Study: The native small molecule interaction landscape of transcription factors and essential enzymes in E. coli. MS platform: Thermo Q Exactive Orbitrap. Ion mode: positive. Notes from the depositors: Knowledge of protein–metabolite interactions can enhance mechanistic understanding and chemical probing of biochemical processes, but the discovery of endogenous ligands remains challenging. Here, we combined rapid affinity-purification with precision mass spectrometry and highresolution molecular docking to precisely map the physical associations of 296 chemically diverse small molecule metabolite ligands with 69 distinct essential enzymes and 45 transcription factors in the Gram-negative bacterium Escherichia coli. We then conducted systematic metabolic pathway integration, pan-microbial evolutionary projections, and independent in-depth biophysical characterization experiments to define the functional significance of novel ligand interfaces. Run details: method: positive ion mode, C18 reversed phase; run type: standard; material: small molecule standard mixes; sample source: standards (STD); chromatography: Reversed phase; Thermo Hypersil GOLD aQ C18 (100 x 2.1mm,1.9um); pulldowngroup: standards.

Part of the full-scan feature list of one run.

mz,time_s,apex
186.149,490,5.3e4
225.149,491,6.7e4
245.230,491,6.2e4
293.136,491,4.7e4
372.347,492,1.3e5
737.573,493,1.3e5
385.292,494,6.2e4
710.285,495,1.8e5
477.391,495,8.6e4
269.137,495,7.1e4
327.271,495,7.0e4
319.224,495,6.7e4
295.115,495,6.2e4
209.190,495,5.6e4
540.533,496,1.6e5
158.964,496,8.7e4
715.589,496,7.9e4
330.336,496,7.2e4
535.519,496,6.8e4
717.636,496,6.5e4
590.195,496,6.5e4
742.495,497,3.4e5
677.466,497,2.1e5
551.328,497,1.7e5
803.446,497,1.5e5
670.411,497,9.9e4
714.504,497,8.5e4
383.305,497,7.7e4
417.321,497,7.2e4
780.634,498,3.5e5
654.647,498,3.5e5
495.264,498,2.7e5
383.140,498,2.5e5
439.203,498,2.0e5
738.587,498,1.5e5
804.381,498,1.4e5
357.354,498,1.4e5
251.046,498,1.4e5
748.539,498,1.4e5
732.616,498,1.1e5
753.421,498,1.1e5
741.465,498,1.0e5
731.763,498,9.6e4
174.032,498,7.6e4
734.647,498,7.3e4
371.297,498,7.2e4
847.840,498,7.1e4
589.517,498,6.4e4
423.130,498,5.5e4
701.409,499,1.9e5
662.993,499,1.1e5
782.643,499,9.5e4
357.318,499,8.2e4
638.308,499,7.9e4
277.179,499,7.9e4
323.220,499,6.7e4
265.216,499,5.7e4
219.016,499,5.4e4
321.131,499,5.4e4
754.619,500,1.8e5
659.595,500,1.3e5
346.348,500,9.6e4
303.308,500,6.5e4
747.919,500,6.0e4
736.663,501,1.3e5
917.014,501,8.2e4
584.472,501,7.7e4
541.537,501,7.0e4
415.341,501,6.7e4
481.472,501,6.3e4
169.047,501,6.2e4
545.501,502,2.3e5
781.638,502,1.6e5
728.603,502,7.6e4
171.138,502,6.3e4
335.255,502,6.0e4
209.078,502,5.8e4
647.260,502,5.3e4
521.529,502,5.2e4
323.183,503,5.8e4
681.445,504,2.0e5
795.653,504,8.3e4
283.175,504,7.4e4
768.634,504,7.2e4
297.131,504,5.7e4
325.236,504,5.4e4
415.168,504,5.4e4
721.575,505,1.3e5
665.583,505,8.6e4
552.215,505,6.1e4
277.215,505,5.6e4
209.190,505,5.2e4
734.649,506,5.7e4
337.272,506,4.5e4
563.576,508,1.2e5
429.373,508,9.2e4
160.990,508,6.6e4
473.345,508,4.6e4
430.913,509,8.8e4
343.171,509,8.4e4
